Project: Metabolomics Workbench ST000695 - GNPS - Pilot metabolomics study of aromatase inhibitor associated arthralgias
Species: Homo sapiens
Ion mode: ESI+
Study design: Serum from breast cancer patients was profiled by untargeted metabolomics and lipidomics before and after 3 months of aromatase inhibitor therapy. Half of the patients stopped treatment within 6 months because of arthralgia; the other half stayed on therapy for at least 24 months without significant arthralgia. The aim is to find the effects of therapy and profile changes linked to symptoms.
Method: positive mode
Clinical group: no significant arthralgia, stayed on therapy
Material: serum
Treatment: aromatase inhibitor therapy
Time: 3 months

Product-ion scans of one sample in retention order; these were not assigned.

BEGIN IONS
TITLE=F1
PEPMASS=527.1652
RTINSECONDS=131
527.1685 100
510.1852 41
454.1197 12
327.2009 11
328.2047 10
471.1046 8
133.0857 5
398.0662 4
510.4005 4
510.4185 3
177.1090 3
397.0580 3
89.0631 3
224.0574 3
END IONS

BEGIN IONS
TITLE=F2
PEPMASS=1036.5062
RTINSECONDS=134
531.2727 100
548.2982 38
1036.5060 25
397.2001 6
119.0853 4
411.1793 3
547.2657 3
263.1259 2
307.1178 2
489.2138 2
133.0649 1
END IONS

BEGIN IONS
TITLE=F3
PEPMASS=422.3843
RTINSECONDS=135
422.3806 100
195.1226 21
377.3366 14
133.0860 6
362.1829 6
195.0379 5
149.0224 4
405.2381 3
280.2247 2
89.0609 2
253.1917 1
113.1362 1
100.1138 1
387.2820 1
END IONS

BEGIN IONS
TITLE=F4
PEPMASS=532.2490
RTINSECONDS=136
119.0863 100
473.2623 39
120.0895 36
133.0647 16
398.2016 13
307.1204 10
412.1804 9
263.1254 8
397.2039 7
487.2258 7
264.1270 6
134.0671 6
236.1540 4
235.1479 4
END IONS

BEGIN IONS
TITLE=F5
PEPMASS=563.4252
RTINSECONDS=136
563.4221 100
504.2616 13
283.1888 11
339.2533 6
509.4101 2
503.2473 2
527.3865 2
459.2358 1
283.2141 1
504.2387 1
503.2682 1
453.1820 1
162.9560 1
532.2723 1
END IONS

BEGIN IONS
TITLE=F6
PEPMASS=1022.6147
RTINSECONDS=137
492.3432 100
1022.6104 18
534.2676 11
433.1559 8
534.2927 2
433.2744 2
548.3450 2
397.1976 1
END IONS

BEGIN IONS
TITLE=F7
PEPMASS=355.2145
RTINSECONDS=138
295.1932 100
313.2044 19
355.2162 5
331.2125 2
197.0860 2
296.1976 1
END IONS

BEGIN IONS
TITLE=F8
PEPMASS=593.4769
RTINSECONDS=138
593.4698 100
558.4580 35
576.4692 24
575.4653 14
399.3091 10
557.4514 9
279.2325 5
462.3611 4
403.3586 3
280.2335 3
473.2453 3
540.4525 3
442.3794 3
277.2158 3
END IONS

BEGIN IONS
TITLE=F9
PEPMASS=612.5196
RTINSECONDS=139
577.4786 100
595.4903 60
559.4688 52
279.2310 22
612.5175 15
435.3465 13
405.3717 12
391.3538 11
315.2511 8
297.2398 7
541.4557 5
477.3909 5
552.4368 4
463.3745 4
END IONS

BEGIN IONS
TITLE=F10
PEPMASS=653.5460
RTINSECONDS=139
653.5389 100
59.0618 17
295.1916 6
296.1982 5
552.4255 4
552.4496 3
313.2016 2
612.4648 2
593.4644 2
633.4427 1
633.4072 1
570.4615 1
355.2186 1
123.0907 1
END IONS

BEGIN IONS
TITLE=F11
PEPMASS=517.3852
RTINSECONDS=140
517.3831 100
461.1873 12
237.1458 12
321.2405 8
405.1243 5
239.1619 4
303.2292 3
350.1783 2
301.2106 2
223.0502 2
247.1670 2
296.1961 1
293.2121 1
420.3688 1
END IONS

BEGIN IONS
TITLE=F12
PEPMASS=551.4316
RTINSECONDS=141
534.2866 100
295.1927 90
551.4340 78
119.0849 26
313.2035 23
120.0878 14
237.1633 9
238.1668 9
491.2272 7
59.0631 6
510.2172 5
134.0702 5
357.2841 5
356.2875 4
END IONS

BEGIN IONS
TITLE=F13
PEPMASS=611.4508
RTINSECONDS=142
576.4666 100
594.4787 76
558.4559 41
295.1935 34
551.4318 29
280.2354 22
279.2306 18
404.3635 16
313.2043 10
403.3538 8
540.4443 5
277.2149 5
390.3433 5
522.4363 5
END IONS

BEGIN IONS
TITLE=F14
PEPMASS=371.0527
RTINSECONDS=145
371.0561 100
195.0327 85
116.9692 37
59.0647 19
268.2642 18
329.0143 17
134.9755 8
252.0573 8
184.8600 7
313.1746 4
END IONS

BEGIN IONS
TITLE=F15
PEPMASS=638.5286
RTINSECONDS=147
621.3083 100
638.5341 99
603.4866 15
575.4587 14
565.2454 14
353.1882 9
593.4865 8
585.4714 8
279.2330 7
321.2155 7
578.4291 5
597.1496 5
565.2204 5
557.4673 5
END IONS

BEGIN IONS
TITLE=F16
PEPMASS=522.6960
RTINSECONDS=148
184.0723 100
504.3448 50
104.1068 20
504.4163 17
166.0661 10
339.2836 9
86.1005 6
279.2280 4
END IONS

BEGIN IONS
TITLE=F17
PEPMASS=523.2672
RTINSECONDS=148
523.2719 100
184.0690 10
505.4144 10
403.2204 7
59.0611 7
463.2135 7
487.4279 4
359.2921 3
506.3644 3
463.2228 2
403.1981 2
59.0714 2
505.3851 1
185.0760 1
END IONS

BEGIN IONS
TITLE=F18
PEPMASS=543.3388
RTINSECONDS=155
543.3438 100
506.3557 11
104.1083 7
513.8084 6
472.4232 3
459.2183 3
508.4374 3
526.4412 2
319.2219 2
329.2044 2
341.3021 2
437.1985 1
525.4641 1
463.2267 1
END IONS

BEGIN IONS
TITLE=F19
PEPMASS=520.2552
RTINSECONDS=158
503.2336 100
377.0898 93
321.0303 41
433.1546 39
520.2618 21
147.0193 9
503.4050 5
241.0600 5
184.0761 3
175.0159 3
254.9852 2
467.3874 2
129.0094 2
447.1686 2
END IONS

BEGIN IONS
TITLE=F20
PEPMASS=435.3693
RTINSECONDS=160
239.1529 100
314.9770 31
133.0892 31
417.3298 24
279.2248 20
131.0906 7
END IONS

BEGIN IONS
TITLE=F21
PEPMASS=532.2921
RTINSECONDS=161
119.0846 100
120.0881 43
263.1276 19
398.2036 18
133.0630 17
412.1802 14
308.1196 12
307.1173 9
134.0657 8
264.1337 8
397.1963 6
243.1007 5
261.1137 5
217.1289 5
END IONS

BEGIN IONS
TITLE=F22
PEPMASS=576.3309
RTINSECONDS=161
531.2713 100
576.3300 44
119.0855 30
263.1267 10
397.2000 9
558.4579 7
133.0635 7
411.1740 5
307.1206 2
307.1073 2
403.3517 2
235.1453 1
279.1222 1
135.0813 1
END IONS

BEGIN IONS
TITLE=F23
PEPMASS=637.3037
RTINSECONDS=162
637.3016 100
581.2401 80
525.1777 25
393.0846 8
337.0221 8
469.1142 5
239.0460 1
END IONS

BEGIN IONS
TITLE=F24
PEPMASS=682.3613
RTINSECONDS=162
682.3602 100
637.3012 23
581.2399 12
525.1784 3
337.0239 1
393.0837 1
680.1691 1
END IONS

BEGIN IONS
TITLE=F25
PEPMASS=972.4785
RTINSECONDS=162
637.3037 100
654.3299 24
972.4806 16
581.2407 15
638.3044 3
525.1781 2
END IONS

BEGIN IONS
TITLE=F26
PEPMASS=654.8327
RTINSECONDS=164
637.3004 100
581.2389 74
638.3062 51
525.1781 23
582.2446 19
393.0849 8
337.0229 8
469.1163 5
526.1816 4
635.2596 1
END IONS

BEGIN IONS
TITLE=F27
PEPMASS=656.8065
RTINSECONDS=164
639.3096 100
583.2469 40
637.3033 28
581.2416 10
582.2433 10
640.3085 9
527.1830 8
656.8048 6
526.1815 4
654.3326 4
638.3007 4
584.2472 3
525.1768 3
337.0209 2
END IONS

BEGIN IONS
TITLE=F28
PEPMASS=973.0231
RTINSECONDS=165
637.3007 100
638.3061 48
654.3271 23
581.2394 16
655.3316 12
582.2420 6
525.1786 2
639.3047 1
END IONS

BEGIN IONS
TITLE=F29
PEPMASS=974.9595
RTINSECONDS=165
637.3007 100
659.2846 73
974.9564 56
638.3042 30
581.2390 19
639.3042 15
654.3290 13
640.3094 10
655.3322 6
582.2405 6
966.4501 4
660.2805 4
641.3120 3
656.3315 2
END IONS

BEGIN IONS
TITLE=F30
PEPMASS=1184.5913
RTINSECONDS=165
531.2709 100
1184.5889 44
637.2998 11
548.2958 10
397.2001 5
654.3281 4
411.1774 3
119.0857 3
263.1262 2
307.1210 2
END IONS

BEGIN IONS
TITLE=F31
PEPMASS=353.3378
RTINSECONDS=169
353.3412 100
232.9816 82
250.9902 52
148.8896 37
293.0073 36
311.0091 15
292.9966 15
146.8746 11
195.0374 9
123.1147 7
236.1928 6
116.0820 6
311.9738 5
311.9165 5
END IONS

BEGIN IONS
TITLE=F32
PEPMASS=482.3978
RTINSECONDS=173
482.4043 100
283.1731 69
341.3067 22
419.3929 20
133.0870 18
239.1520 14
465.3716 13
89.0615 4
441.2314 3
93.0706 1
END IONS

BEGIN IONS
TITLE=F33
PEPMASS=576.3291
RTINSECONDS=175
531.2718 100
576.3290 40
119.0856 32
397.2008 13
263.1261 12
133.0643 6
411.1775 6
307.1184 4
235.1473 2
558.4565 2
243.1033 2
237.1638 1
135.0789 1
END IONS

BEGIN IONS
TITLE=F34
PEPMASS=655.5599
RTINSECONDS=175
638.3052 100
582.2426 39
655.5597 19
526.1811 8
581.2416 6
59.0634 3
525.1758 2
394.0895 2
393.0886 2
337.0192 1
END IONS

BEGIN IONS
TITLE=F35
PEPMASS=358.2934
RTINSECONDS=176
358.2946 100
341.0923 45
298.2747 16
87.0457 11
256.9638 9
212.2345 5
340.2994 3
91.0549 2
196.9197 2
341.3091 2
247.0464 1
152.0616 1
256.2679 1
229.0397 1
END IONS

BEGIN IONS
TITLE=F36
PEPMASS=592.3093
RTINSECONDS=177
557.4546 100
575.4656 77
433.1529 71
377.0898 35
539.4443 16
403.3574 13
475.3729 11
279.2327 10
521.4359 9
321.0273 7
575.2820 7
389.3393 5
531.2711 4
461.3554 3
END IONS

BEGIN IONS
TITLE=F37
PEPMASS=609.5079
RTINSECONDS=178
609.5110 100
195.0374 79
592.4575 35
592.4806 29
574.4525 29
489.3200 24
445.3392 20
574.4714 17
59.0627 14
592.3535 12
280.2341 9
279.2346 8
116.9658 7
556.4396 7
END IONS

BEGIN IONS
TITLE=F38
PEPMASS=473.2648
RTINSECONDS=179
473.2637 100
59.0634 17
195.0336 6
279.0964 4
237.0843 1
327.2517 1
279.0793 1
END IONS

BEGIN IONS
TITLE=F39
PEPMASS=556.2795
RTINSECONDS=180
539.2543 100
159.0802 18
483.1893 12
556.2806 7
175.0157 5
231.0786 5
373.0981 5
107.0505 3
131.0852 2
357.0710 2
253.1212 2
355.0675 2
371.0999 1
144.0576 1
END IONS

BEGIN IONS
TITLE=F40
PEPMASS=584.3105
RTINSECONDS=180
539.2523 100
584.3102 90
159.0802 22
483.1854 14
175.0169 8
231.0753 5
549.4722 4
372.0537 4
107.0491 4
567.4554 3
531.4736 2
131.0869 2
253.1350 2
144.0548 2
END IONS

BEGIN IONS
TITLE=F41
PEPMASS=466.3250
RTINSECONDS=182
466.3255 100
294.3157 38
312.3260 17
449.3829 14
431.3498 11
448.3115 8
239.1423 6
431.3840 4
385.3508 4
431.3283 2
403.3368 2
272.2652 2
449.3494 2
133.0879 1
END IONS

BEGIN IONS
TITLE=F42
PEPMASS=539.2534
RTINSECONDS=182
539.2527 100
159.0799 27
521.3819 16
483.1916 15
231.0760 13
175.0141 13
107.0513 10
253.1224 8
131.0839 7
483.1699 7
145.0696 7
522.3276 4
115.0522 3
185.0769 3
END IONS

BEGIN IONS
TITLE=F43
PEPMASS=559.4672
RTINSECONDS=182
559.4694 100
542.2630 15
399.3643 6
365.2838 5
358.0505 5
524.1452 5
500.3253 5
373.0976 4
59.0621 4
159.0798 4
542.3972 3
503.1333 3
375.0916 3
541.4461 2
END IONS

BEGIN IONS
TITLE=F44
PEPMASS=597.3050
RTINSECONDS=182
597.3071 100
562.4841 24
59.0634 12
281.2466 11
561.4832 9
544.4774 8
580.5063 8
579.4851 6
317.2699 5
195.0353 3
299.2652 3
245.2258 2
526.4575 2
455.1453 2
END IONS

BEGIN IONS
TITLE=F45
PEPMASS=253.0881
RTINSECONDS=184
195.0364 100
116.9680 59
59.0631 41
253.0889 12
134.9779 4
152.9877 3
88.9370 2
114.9518 2
END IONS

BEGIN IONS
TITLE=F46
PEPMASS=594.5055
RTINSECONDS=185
559.4685 100
577.4786 48
541.4574 15
594.5024 14
523.4464 7
405.3681 7
279.2307 6
477.3925 6
391.3543 6
449.3610 3
435.3465 2
293.2450 2
463.3745 2
403.3576 2
END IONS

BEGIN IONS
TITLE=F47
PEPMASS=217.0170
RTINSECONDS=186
217.0168 100
155.0729 20
173.0826 19
98.9780 14
111.0432 8
175.9817 8
55.0583 8
199.0957 6
101.0610 5
83.0502 4
158.0113 4
157.0140 4
139.9993 3
57.9440 3
END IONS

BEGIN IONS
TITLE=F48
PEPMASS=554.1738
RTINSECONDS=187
371.0985 100
355.0702 81
266.9973 23
223.0663 21
554.1804 20
281.0525 19
519.1316 14
207.0336 10
503.1052 8
297.0783 7
537.1549 7
420.1810 4
73.0478 3
299.0513 2
END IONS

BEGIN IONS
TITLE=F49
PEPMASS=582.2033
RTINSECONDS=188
582.2067 100
371.0981 18
547.4705 17
196.0373 14
524.3665 13
546.4608 11
547.4890 8
267.1962 7
195.0318 7
415.1897 7
59.0651 5
546.4805 4
524.3939 3
432.2331 2
END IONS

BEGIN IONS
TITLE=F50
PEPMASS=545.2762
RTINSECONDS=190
435.1692 100
545.2764 34
229.0033 32
183.0411 14
379.1057 10
361.0909 4
247.1744 3
321.2446 3
228.2789 2
165.0276 2
144.9439 1
131.0249 1
528.4225 1
295.2161 1
END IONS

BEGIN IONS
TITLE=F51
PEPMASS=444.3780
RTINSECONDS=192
324.2283 100
59.0634 48
323.2253 33
342.2382 27
384.2517 26
250.1768 16
399.2541 11
427.3239 8
310.2114 7
343.2018 7
341.2356 7
427.2965 6
403.2340 6
409.3607 5
END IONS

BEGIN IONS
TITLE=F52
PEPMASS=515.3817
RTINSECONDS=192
515.3859 100
498.3691 22
217.0151 21
383.3639 11
195.0371 10
498.1971 6
474.2149 6
416.2123 6
59.0610 5
323.2404 5
273.2463 5
237.0702 4
195.0472 4
321.2099 3
END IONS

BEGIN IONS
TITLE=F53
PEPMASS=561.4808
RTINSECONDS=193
561.4813 100
217.0167 88
367.2776 8
481.2081 7
543.4796 7
525.4605 4
501.2698 4
501.1788 3
195.0352 2
526.4186 2
519.2783 2
501.2852 2
543.4481 1
159.1225 1
END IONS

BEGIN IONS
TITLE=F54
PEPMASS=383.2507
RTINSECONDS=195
323.2250 100
341.2364 28
365.3293 4
324.2239 3
81.0711 3
157.1003 2
135.1159 1
247.2331 1
END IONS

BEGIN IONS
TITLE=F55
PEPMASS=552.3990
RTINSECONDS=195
552.3949 100
535.2258 45
184.0722 30
517.2358 10
125.0009 6
266.2250 5
END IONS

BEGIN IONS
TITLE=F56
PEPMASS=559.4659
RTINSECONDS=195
559.4703 100
541.4558 8
499.1790 5
542.3965 5
429.3251 4
499.2668 3
439.3563 3
205.2043 3
195.0349 2
523.4387 2
207.1721 1
59.0655 1
385.3487 1
END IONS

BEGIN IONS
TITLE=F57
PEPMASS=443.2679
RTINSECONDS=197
323.2249 100
443.2652 37
383.2485 34
309.2074 21
341.2340 18
327.2228 4
324.3221 2
426.2590 2
383.2894 2
402.2430 2
191.0226 2
401.2566 2
382.2509 2
341.2760 1
END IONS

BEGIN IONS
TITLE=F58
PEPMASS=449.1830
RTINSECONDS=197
449.1844 100
243.0135 28
367.2839 23
117.0108 13
389.2554 12
147.0197 11
417.1604 11
371.1927 9
387.1560 6
372.0964 6
416.8026 5
361.0956 5
147.1200 4
165.0275 4
END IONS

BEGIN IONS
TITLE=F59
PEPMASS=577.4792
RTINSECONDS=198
577.4765 100
559.4695 78
517.2520 28
449.3584 23
405.3726 13
523.4570 13
419.3868 12
232.9846 11
541.4559 9
536.2371 9
517.2294 5
431.3616 5
535.2482 5
435.3420 5
END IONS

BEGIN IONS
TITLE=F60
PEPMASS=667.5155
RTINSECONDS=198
667.5121 100
323.2228 62
607.4971 61
341.2366 21
309.2112 14
626.0890 14
383.2437 7
327.2229 4
327.2056 4
195.0340 3
627.0829 2
626.0643 2
610.0720 2
383.2628 2
END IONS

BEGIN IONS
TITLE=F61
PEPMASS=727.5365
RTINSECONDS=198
667.5178 100
607.4905 21
323.2273 21
443.2652 20
383.2512 18
309.2086 14
727.5339 9
341.2354 5
686.4843 5
327.2179 4
625.5100 2
441.9786 2
685.5184 2
442.9907 1
END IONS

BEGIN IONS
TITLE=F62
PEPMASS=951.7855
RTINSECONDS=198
667.5135 100
951.7858 19
891.7665 12
607.4943 11
309.2094 5
323.2244 4
607.4597 3
685.5365 2
341.2322 2
625.5170 2
383.2421 1
327.2218 1
668.2975 1
END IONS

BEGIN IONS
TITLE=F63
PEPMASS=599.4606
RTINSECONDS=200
599.4591 100
220.1770 35
219.1735 30
221.1798 14
582.3768 4
546.4918 3
539.2291 2
564.4934 1
581.4451 1
321.2385 1
528.4810 1
204.1465 1
526.3118 1
582.5078 1
END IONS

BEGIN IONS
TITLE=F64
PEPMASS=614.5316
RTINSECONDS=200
281.2468 100
317.2680 77
579.4943 42
299.2563 41
597.5042 37
263.2353 24
561.4834 16
614.5284 15
245.2250 13
279.2328 7
329.2434 5
297.2422 5
543.4702 4
330.2511 4
END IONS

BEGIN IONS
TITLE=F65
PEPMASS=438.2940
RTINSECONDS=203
421.2716 100
169.0262 71
438.2937 36
239.1496 14
421.3595 12
113.0015 10
195.0347 6
149.0219 4
125.0963 4
403.3508 3
59.0639 2
133.0848 2
89.0610 2
83.0810 1
END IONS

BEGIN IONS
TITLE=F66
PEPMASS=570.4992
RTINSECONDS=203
517.4630 100
535.4677 74
499.4499 66
489.4675 61
553.4842 41
570.5013 29
371.2301 26
363.3671 18
510.2517 9
481.4329 8
101.0574 7
461.4626 7
333.3610 7
237.2328 6
END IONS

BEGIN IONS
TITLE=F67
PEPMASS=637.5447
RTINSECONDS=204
637.5482 100
517.2563 51
581.2725 47
581.2385 24
353.1905 24
577.2612 15
443.2499 14
59.0629 11
525.1807 8
601.4125 7
393.0931 6
525.2144 5
165.0318 5
575.3058 5
END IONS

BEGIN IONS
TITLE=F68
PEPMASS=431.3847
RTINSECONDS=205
431.3817 100
237.0825 41
195.0355 27
228.1963 10
116.9681 9
244.1891 9
244.2515 4
175.1487 4
161.0385 4
163.1465 3
181.1616 3
211.1708 3
226.1814 2
198.1838 2
END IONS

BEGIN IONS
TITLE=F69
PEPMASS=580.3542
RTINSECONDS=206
195.0356 100
580.3547 26
562.4875 12
116.9692 9
298.3130 3
563.2916 3
134.9794 2
545.4622 2
527.4380 2
545.4977 2
563.4972 2
544.4796 2
539.2075 2
524.3578 1
END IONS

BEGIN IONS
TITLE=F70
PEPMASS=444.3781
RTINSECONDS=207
444.3781 100
59.0630 47
324.2258 14
399.2512 8
323.2286 6
384.2455 6
427.3029 5
310.2094 4
409.3571 3
342.2425 3
427.3246 3
381.3635 3
250.1799 3
299.1609 2
END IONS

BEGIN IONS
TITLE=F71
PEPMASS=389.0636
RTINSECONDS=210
195.0353 100
116.9678 27
371.0517 23
389.0656 10
134.9788 4
329.0087 2
152.9889 1
END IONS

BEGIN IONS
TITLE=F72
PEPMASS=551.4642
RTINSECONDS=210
551.4664 100
491.3315 63
533.4451 61
534.4711 43
515.4399 37
497.4362 33
333.1852 25
533.4318 25
439.1367 22
364.3350 16
279.2249 14
450.1521 14
431.2390 13
431.2595 13
END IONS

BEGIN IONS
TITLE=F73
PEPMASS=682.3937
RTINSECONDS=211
637.3400 100
581.2699 14
665.3400 13
531.2800 6
353.1940 5
59.0628 5
119.0866 5
353.1736 3
680.1792 3
570.0099 3
609.2655 2
133.0664 2
397.2083 2
680.2086 2
END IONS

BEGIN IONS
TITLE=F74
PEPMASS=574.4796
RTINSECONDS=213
557.4532 100
279.2299 44
277.2135 26
539.4479 11
460.3489 9
521.4398 8
487.3857 6
373.2992 6
445.3370 5
473.3575 5
539.4086 4
556.4287 3
447.3552 3
149.1324 2
END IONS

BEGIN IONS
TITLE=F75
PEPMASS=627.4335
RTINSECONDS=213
627.4294 100
195.0318 11
59.0612 8
567.3257 6
237.0753 6
592.4723 5
567.2299 5
116.9629 3
97.0749 2
219.1755 1
END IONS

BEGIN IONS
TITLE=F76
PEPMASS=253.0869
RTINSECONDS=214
195.0362 100
116.9683 54
59.0634 43
134.9785 6
152.9887 4
114.9532 3
88.9369 1
236.1735 1
117.0045 1
END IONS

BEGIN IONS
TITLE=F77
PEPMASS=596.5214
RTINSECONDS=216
561.4843 100
543.4738 45
579.4920 39
525.4628 13
596.5209 12
279.2325 5
515.4832 3
578.4858 2
280.2314 2
419.3812 2
419.3528 2
263.2325 2
479.4099 2
415.3528 2
END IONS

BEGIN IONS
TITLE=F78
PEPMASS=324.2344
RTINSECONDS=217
324.2339 100
279.0903 28
112.0768 18
146.0612 12
115.0750 11
201.0447 8
289.2013 5
69.0714 4
195.0399 3
307.1147 3
87.0456 3
109.1002 2
101.0685 2
130.9369 1
END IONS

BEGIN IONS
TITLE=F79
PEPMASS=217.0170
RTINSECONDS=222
217.0182 100
155.0688 19
173.0799 16
175.9827 11
111.0450 10
83.0515 6
98.9765 6
55.0574 5
157.0164 2
133.9746 2
115.9665 2
101.0630 2
59.0626 2
113.0643 1
END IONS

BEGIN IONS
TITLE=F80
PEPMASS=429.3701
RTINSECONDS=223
429.3660 100
165.0905 82
383.3286 67
371.0527 59
412.3892 52
394.3763 39
59.0626 31
195.0301 22
376.3695 16
317.1339 16
384.3190 13
95.0845 13
123.1152 10
120.0898 10
END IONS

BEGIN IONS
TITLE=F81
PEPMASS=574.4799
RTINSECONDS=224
574.4781 100
557.4530 89
277.2152 31
279.2310 29
539.4423 11
487.3777 6
473.3643 6
373.3050 6
521.4352 5
539.2979 4
251.1901 3
121.1012 3
259.2046 3
445.3222 3
END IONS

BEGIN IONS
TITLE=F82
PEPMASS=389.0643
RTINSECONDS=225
195.0354 100
116.9680 28
371.0528 20
389.0626 8
134.9777 5
152.9887 2
329.0010 1
END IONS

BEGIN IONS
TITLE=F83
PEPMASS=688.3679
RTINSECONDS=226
688.3630 100
671.3347 86
431.2264 45
551.2750 37
549.2659 18
105.0701 12
511.2364 11
551.3125 9
285.1706 9
403.2121 6
483.1723 6
271.1447 6
149.0210 6
219.0885 5
END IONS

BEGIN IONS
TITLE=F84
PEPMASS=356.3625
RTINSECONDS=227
59.0634 100
253.1465 11
161.1004 10
339.2703 10
249.2037 8
249.1819 6
339.3535 5
298.3131 5
111.1181 1
END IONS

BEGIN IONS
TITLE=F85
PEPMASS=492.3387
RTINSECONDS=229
475.3003 100
492.3404 94
419.2348 83
195.0342 74
363.1724 74
307.1113 56
251.0454 30
457.3286 14
475.2538 14
116.9682 11
433.2515 5
134.9768 3
257.1824 2
86.0966 2
END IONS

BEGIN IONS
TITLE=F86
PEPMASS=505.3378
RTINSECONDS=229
505.3410 100
59.0632 27
496.8695 7
341.3283 4
89.0637 4
165.0899 2
470.3517 2
59.0845 1
END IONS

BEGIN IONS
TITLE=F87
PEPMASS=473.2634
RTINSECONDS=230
473.2624 100
59.0632 23
195.0336 12
279.0919 8
116.9703 2
END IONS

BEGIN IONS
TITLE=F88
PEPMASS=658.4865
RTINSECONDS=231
658.4857 100
177.0905 19
459.2602 6
598.4156 5
133.0639 2
598.3998 2
561.4104 2
641.4927 1
598.4398 1
598.1772 1
596.1700 1
459.2881 1
315.2930 1
177.1161 1
END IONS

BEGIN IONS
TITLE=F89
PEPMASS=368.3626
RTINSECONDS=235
368.3649 100
351.2359 99
59.0634 92
101.0614 64
333.2036 26
149.0236 26
310.3136 23
87.0465 13
351.3386 12
333.2762 12
351.3228 11
159.1058 7
315.2867 7
305.2463 7
END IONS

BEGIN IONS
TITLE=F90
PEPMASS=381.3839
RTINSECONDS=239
381.3796 100
172.9416 33
216.9328 28
260.9510 27
195.0372 24
83.0867 24
364.1887 23
364.2910 20
364.3115 20
200.9703 18
346.2487 13
278.9515 12
260.9718 11
238.9882 11
END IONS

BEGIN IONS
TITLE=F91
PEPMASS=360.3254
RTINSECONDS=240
360.3258 100
163.0740 33
105.0704 10
105.0350 9
343.1521 9
122.0951 7
343.1036 6
325.1194 4
343.1739 3
318.9736 2
343.0915 1
227.1794 1
145.0443 1
222.8986 1
END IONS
